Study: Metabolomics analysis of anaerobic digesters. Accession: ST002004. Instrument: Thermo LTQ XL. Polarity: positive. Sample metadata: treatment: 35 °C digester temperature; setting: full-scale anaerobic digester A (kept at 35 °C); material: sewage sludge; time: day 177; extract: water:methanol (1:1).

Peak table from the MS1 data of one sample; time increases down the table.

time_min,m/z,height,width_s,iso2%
19.90,480.279,7.8e3,35,-
19.93,74.096,1.1e5,29,-
19.93,286.107,1.7e4,31,-
19.93,330.336,1.1e4,72,-
19.93,60.043,8.0e3,17,-
19.95,286.108,2.3e4,12,-
19.95,204.141,1.6e4,11,-
19.95,166.113,1.5e4,30,-
19.95,104.992,1.5e4,66,-
19.95,182.031,1.4e4,30,-
19.95,81.044,8.9e3,23,-
19.95,267.171,8.2e3,13,-
19.96,81.987,3.4e4,9,-
19.99,141.005,8.5e3,9,-
20.01,326.067,1.4e4,30,-
20.01,158.986,7.7e3,8,-
20.02,104.992,1.6e4,6,-
20.02,372.347,7.6e3,9,-
20.04,114.091,1.5e4,31,-
20.04,325.072,1.5e4,18,-
20.04,411.321,9.6e3,19,-
20.04,198.950,7.5e3,14,-
20.05,61.047,7.4e3,4,-
20.07,200.026,1.6e4,5,-
20.08,140.001,2.4e5,39,-
20.08,546.398,1.5e4,7,-
20.08,172.152,8.8e3,4,-
20.08,130.058,8.0e3,10,-
20.08,316.001,7.5e3,10,-
20.10,165.109,2.4e5,22,-
20.10,150.094,1.5e4,10,-
20.11,146.093,1.8e4,40,-
20.11,435.250,1.7e4,28,-
20.11,151.096,1.1e4,67,-
20.11,309.097,7.7e3,16,-
20.14,117.113,1.7e4,12,-
20.14,112.896,1.5e4,14,-
20.14,406.202,9.0e3,49,-
20.16,287.116,1.2e5,83,-
20.16,81.987,3.5e4,21,-
20.16,124.095,1.5e4,8,-
20.16,199.180,1.1e4,32,-
20.16,289.112,8.4e3,30,-
20.17,83.060,1.2e4,35,-
20.17,98.975,1.0e4,23,-
20.17,109.076,9.8e3,34,-
20.19,59.062,1.4e4,6,-
20.19,183.047,1.3e4,57,-
20.19,213.934,1.1e4,34,-
20.20,212.086,8.3e3,16,-
20.22,200.019,9.2e3,7,-
20.25,74.096,1.1e5,33,-
20.25,414.321,2.2e4,22,-
20.25,503.376,9.0e3,56,-
20.25,459.351,8.5e3,33,-
20.25,167.110,8.3e3,40,-
20.28,287.116,1.2e5,8,-
20.28,199.038,5.6e4,59,-
20.29,164.106,6.5e4,6,-
20.29,146.099,1.4e4,55,-
20.29,165.965,8.1e3,42,-
20.32,165.109,2.6e5,8,-
20.32,114.091,1.6e4,23,-
20.32,326.066,1.3e4,10,-
20.32,105.042,1.3e4,22,-
20.32,237.978,1.3e4,7,-
20.32,193.142,8.7e3,23,-
20.32,163.132,7.6e3,9,-
20.34,325.072,1.8e4,14,-
20.35,268.103,1.5e4,20,-
20.35,306.263,1.4e4,17,-
20.38,411.321,8.5e3,27,-
20.40,164.123,1.1e4,8,-
20.40,294.929,8.3e3,16,-
20.40,61.047,8.1e3,38,-
20.41,124.095,1.4e4,10,-
20.43,165.109,2.5e5,6,-
20.43,118.086,2.1e4,6,-
20.43,77.071,1.7e4,18,-
20.43,286.107,1.5e4,18,-
20.43,96.921,1.0e4,50,-
20.43,158.985,8.8e3,24,-
20.46,182.031,1.4e4,57,-
20.46,138.938,1.2e4,17,-
20.46,414.953,9.3e3,15,-
20.47,165.109,2.9e5,9,-
20.47,286.108,1.6e4,5,-
20.47,131.117,8.6e3,7,-
20.50,243.287,1.0e4,9,-
20.52,164.116,2.8e4,5,-
20.52,288.117,1.3e4,28,-
20.53,286.121,1.6e4,16,-
20.53,164.140,1.5e4,29,-
20.53,326.067,1.4e4,15,-
20.53,124.095,1.2e4,10,-
20.53,65.019,8.6e3,10,-
20.55,166.114,1.6e4,26,-
20.56,181.028,2.2e5,55,-
20.56,287.116,1.1e5,39,-
20.56,164.124,8.8e3,11,-
20.58,114.091,1.5e4,10,-
20.58,164.125,8.7e3,14,-
20.59,77.071,1.1e4,7,-
20.61,105.042,1.3e4,37,-
20.62,98.975,1.0e4,11,-
20.64,165.109,2.9e5,15,-
20.64,164.106,8.6e4,10,-
20.64,164.112,8.6e4,23,-
20.64,286.106,1.7e4,23,-
20.64,222.004,1.6e4,6,-
20.65,166.116,9.5e3,32,-
20.65,81.044,7.6e3,17,-
20.68,140.001,2.2e5,3,-
20.68,268.098,1.9e4,5,-
20.70,382.028,9.8e3,46,-
20.71,59.061,3.4e4,6,-
20.71,286.108,2.6e4,22,-
20.71,325.073,1.4e4,11,-
20.71,114.892,1.1e4,41,-
20.71,124.086,9.1e3,17,-
20.73,64.015,3.5e5,8,-
20.73,140.001,1.6e5,8,-
20.73,523.301,2.0e4,25,-
20.73,112.895,1.7e4,15,-
20.73,212.086,1.2e4,14,-
20.73,105.042,8.1e3,6,-
20.73,207.159,7.4e3,26,-
20.74,104.992,1.3e4,10,-
20.74,158.985,9.0e3,16,-
20.74,66.150,8.3e3,105,-
20.76,131.162,9.0e3,14,-
20.77,306.263,1.2e4,14,-
20.77,524.305,8.7e3,10,-
20.77,194.117,8.6e3,10,-
20.80,81.987,2.9e4,8,-
20.80,87.091,8.7e3,8,-
20.80,95.060,8.2e3,6,-
20.80,338.966,7.4e3,28,-
20.83,64.015,3.2e5,6,-
20.85,192.141,5.8e4,32,-
20.85,167.109,1.1e4,26,-
20.85,96.921,1.1e4,46,-
20.85,104.992,9.9e3,22,-
20.86,140.001,1.8e5,8,-
20.86,59.059,2.2e4,11,-
20.88,268.102,1.7e4,12,-
20.88,261.130,7.5e3,9,-
20.89,199.180,1.1e4,8,-
20.89,98.975,1.0e4,22,-
20.89,242.087,8.9e3,9,-
20.91,114.091,1.7e4,50,-
20.91,480.279,1.1e4,15,-
20.91,60.057,1.0e4,16,-
20.91,372.347,8.0e3,17,-
20.94,112.895,2.2e4,33,-
20.94,326.066,1.5e4,14,-
20.94,286.122,1.4e4,8,-
20.94,105.042,9.9e3,9,-
20.94,164.121,9.5e3,6,-
20.94,164.095,8.4e3,6,-
20.95,164.118,2.4e4,11,-
20.95,218.996,8.7e3,18,-
20.97,80.993,1.0e4,5,-
20.97,81.044,7.6e3,4,-
20.98,155.154,8.1e3,41,-
21.00,140.001,1.7e5,6,-
21.00,158.012,3.8e4,48,-
21.00,146.094,2.7e4,7,-
21.00,164.079,1.6e4,15,-
21.00,411.321,1.2e4,14,-
21.00,399.999,7.9e3,13,-
21.01,117.113,2.2e4,28,-
21.01,358.367,1.2e4,44,-
21.03,166.106,1.6e5,22,-
21.03,183.047,1.3e4,12,-
21.03,77.071,1.3e4,14,-
21.03,391.284,1.2e4,77,-
21.04,268.098,9.9e3,4,-
21.06,124.095,1.4e4,6,-
21.07,74.096,1.2e5,95,-
21.07,325.072,2.1e4,14,-
21.07,289.113,1.0e4,19,-
21.07,165.965,7.7e3,40,-
21.07,60.057,7.4e3,5,-
21.09,165.109,3.0e5,15,-
21.09,101.070,8.1e4,74,-
21.09,178.125,2.8e4,44,-
21.09,164.140,1.7e4,12,-
21.10,193.143,8.5e3,11,-
21.12,64.015,3.6e5,4,-
21.12,146.980,1.3e4,30,-
21.12,207.159,8.0e3,13,-
21.13,200.026,9.5e3,18,-
21.15,64.015,2.8e5,8,-
21.15,279.159,2.1e4,6,-
21.15,242.087,1.4e4,20,-
21.15,286.121,1.2e4,9,-
21.15,158.986,1.0e4,10,-
21.15,306.263,1.0e4,30,-
21.15,281.188,7.8e3,14,-
21.16,164.103,2.8e4,13,-
21.16,204.141,1.4e4,13,-
21.16,124.086,1.1e4,14,-
21.16,328.321,8.7e3,12,-
21.19,164.126,9.6e3,21,-
21.21,164.140,1.7e4,13,-
21.21,204.015,9.1e3,27,-
21.21,378.321,8.6e3,28,-
21.22,165.109,3.0e5,12,-
21.22,140.001,1.8e5,63,-
21.22,131.162,8.0e3,23,-
21.24,98.975,7.7e3,23,-
21.25,164.095,1.1e4,17,-
21.28,364.091,2.4e4,36,-
21.28,60.057,1.2e4,18,-
21.30,222.163,1.0e4,22,-
21.31,240.999,8.0e3,27,-
21.33,146.093,2.0e4,20,-
21.33,326.066,1.4e4,30,-
21.34,165.109,3.3e5,9,-
21.34,268.103,1.3e4,13,-
21.34,325.069,9.2e3,9,-
21.34,449.216,8.7e3,21,-
21.36,64.015,2.9e5,13,-
21.36,88.075,7.9e4,88,-
21.36,192.141,4.9e4,25,-
21.37,117.113,1.9e4,29,-
21.37,104.992,1.1e4,12,-
21.37,199.180,8.9e3,23,-
21.40,60.044,3.9e5,3,-
21.42,81.044,8.8e3,20,-
21.42,193.143,8.6e3,12,-
21.42,438.378,8.3e3,8,-
21.42,83.060,7.7e3,41,-
21.43,166.112,1.4e4,8,-
21.43,146.095,1.4e4,5,-
21.43,338.967,7.5e3,10,-
21.45,104.107,1.4e4,25,-
21.45,406.202,1.1e4,18,-
21.45,204.994,1.0e4,17,-
21.45,243.287,9.2e3,30,-
21.45,109.076,7.8e3,8,-
21.46,150.094,1.5e4,12,-
21.46,164.089,9.7e3,12,-
21.46,330.336,9.7e3,35,-
21.46,242.088,7.8e3,9,-
21.48,459.350,9.3e3,22,-
21.49,192.141,3.7e4,9,-
21.49,164.091,7.8e3,25,-
21.51,325.072,1.6e4,59,-
21.51,479.279,1.5e4,5,-
21.52,60.045,1.2e4,7,-
21.52,194.117,1.1e4,7,-
21.52,56.049,8.8e3,11,-
21.52,438.378,7.6e3,5,-
21.54,105.042,1.5e4,9,-
21.54,218.996,1.2e4,5,-
21.55,165.109,3.3e5,10,-
21.55,181.028,1.7e5,93,-
21.55,124.086,9.2e3,51,-
21.57,204.015,7.9e3,11,-
21.58,114.091,1.6e4,15,-
21.58,288.117,1.4e4,19,-
21.58,222.004,1.1e4,9,-
21.60,356.352,9.6e3,58,-
21.60,182.031,8.6e3,35,-
21.60,274.237,8.1e3,15,-
21.61,151.096,1.0e4,35,-
21.61,87.091,8.3e3,4,-
21.63,64.015,3.0e5,8,-
21.63,146.094,1.9e4,8,-
21.64,165.107,1.8e4,10,-
21.66,164.106,7.6e4,9,-
21.66,112.895,2.2e4,10,-
21.66,155.154,9.7e3,12,-
21.67,144.981,2.4e4,84,-
21.67,131.162,7.8e3,8,-
21.67,243.287,7.8e3,42,-
21.69,64.015,3.1e5,9,-
21.69,81.987,2.8e4,26,-
21.69,165.115,1.5e4,43,-
21.69,241.049,9.7e3,21,-
21.69,56.049,9.1e3,11,-
21.69,60.057,8.5e3,19,-
21.69,256.973,8.3e3,8,-
21.70,101.071,8.4e4,17,-
21.73,287.116,1.2e5,120,-
21.73,77.071,1.1e4,36,-
21.75,268.097,1.6e4,8,-
21.75,104.992,1.1e4,20,-
21.79,164.106,8.1e4,5,-
21.79,136.940,3.6e4,61,-
21.79,459.350,9.3e3,24,-
21.81,286.108,2.3e4,18,-
21.81,286.120,2.1e4,28,-
21.81,164.140,1.9e4,23,-
21.81,164.079,1.8e4,17,-
21.81,286.107,1.8e4,28,-
21.81,114.091,1.4e4,15,-
21.81,267.171,8.5e3,22,-
21.82,165.109,3.2e5,15,-
21.82,120.966,1.9e4,14,-
21.82,480.279,8.0e3,10,-
21.85,64.015,2.8e5,5,-
21.85,316.985,9.2e3,8,-
21.87,105.042,1.6e4,18,-
21.87,124.095,1.1e4,6,-
21.87,207.159,8.1e3,48,-
21.87,609.175,8.0e3,5,-
21.90,326.067,1.2e4,20,-
21.90,567.328,1.0e4,68,-
21.90,114.892,9.1e3,41,-
21.90,194.711,7.6e3,16,-
21.91,64.015,2.7e5,5,-
21.96,224.127,8.5e3,68,-
21.97,370.295,1.9e4,37,-
21.97,435.250,1.5e4,22,-
21.97,268.103,1.5e4,13,-
21.97,80.993,8.4e3,5,-
21.99,112.896,1.7e4,9,-
21.99,167.110,1.3e4,54,-
22.00,204.141,1.1e4,23,-
22.02,590.425,8.4e3,14,-
22.03,192.141,4.8e4,61,-
22.03,164.140,1.2e4,9,-
22.03,164.079,1.0e4,12,-
22.05,146.093,2.0e4,7,-
22.05,109.075,8.2e3,12,-
22.08,165.109,3.1e5,21,-
22.08,112.895,2.2e4,46,-
22.08,268.097,1.4e4,13,-
22.08,77.071,9.0e3,13,-
22.08,399.999,7.8e3,17,-
22.09,178.125,2.3e4,23,-
22.09,96.921,9.3e3,7,-
22.11,325.073,1.5e4,10,-
22.14,164.114,4.5e4,11,-
22.17,164.106,9.4e4,7,-
22.17,279.158,1.7e4,64,-
22.17,286.106,1.7e4,33,-
22.18,79.990,8.2e3,11,-
22.20,64.015,3.0e5,4,-
22.20,289.113,9.0e3,42,-
22.21,146.094,1.3e4,15,-
22.21,288.117,1.1e4,20,-
22.21,384.081,9.8e3,35,-
22.23,81.987,2.4e4,29,-
22.24,479.277,1.6e4,14,-
22.24,164.126,1.1e4,5,-
22.24,164.079,1.0e4,6,-
22.24,326.067,9.4e3,26,-
22.27,166.106,2.0e5,97,-
22.27,60.057,7.5e3,32,-
22.29,150.094,1.1e4,23,-
22.30,60.044,3.8e5,7,-
22.30,165.109,3.3e5,21,-
22.33,120.966,2.2e4,80,-
22.33,164.098,1.0e4,11,-
22.33,163.968,8.9e3,46,-
22.33,263.178,8.4e3,39,-
22.35,123.091,3.9e5,5,-
22.35,268.097,2.2e4,8,-
22.35,114.091,1.5e4,12,-
22.35,83.060,1.0e4,29,-
22.37,166.113,1.7e4,40,-
22.37,114.091,1.5e4,45,-
22.37,503.376,1.0e4,45,-
22.38,372.347,1.2e4,69,-
22.41,64.015,2.7e5,5,-
22.41,183.047,1.2e4,10,-
22.41,222.004,8.7e3,15,-
22.41,164.089,7.4e3,9,-
22.43,95.060,7.7e3,14,-
22.43,66.149,7.4e3,32,-
22.44,325.072,1.5e4,23,-
22.46,123.091,3.4e5,6,-
22.46,164.079,1.9e4,30,-
22.46,59.061,1.6e4,18,-
22.47,146.099,1.4e4,28,-
22.50,81.987,3.2e4,5,-
22.50,164.140,1.7e4,19,-
22.50,438.378,7.8e3,12,-
22.53,325.069,7.6e3,9,-
22.55,199.180,1.1e4,56,-
22.58,146.093,3.1e4,11,-
22.58,178.125,2.1e4,31,-
22.58,286.120,1.9e4,43,-
22.58,455.347,1.5e4,17,-
22.58,155.087,1.1e4,27,-
22.58,124.086,9.8e3,30,-
22.58,105.042,8.8e3,11,-
22.59,176.139,4.8e4,70,-
22.61,164.106,1.0e5,4,-
22.61,140.001,8.5e4,58,-
22.61,104.107,8.4e3,27,-
22.61,399.999,7.8e3,16,-
22.62,81.987,2.5e4,22,-
22.62,114.091,1.7e4,43,-
22.62,286.107,1.7e4,25,-
22.62,302.305,1.5e4,30,-
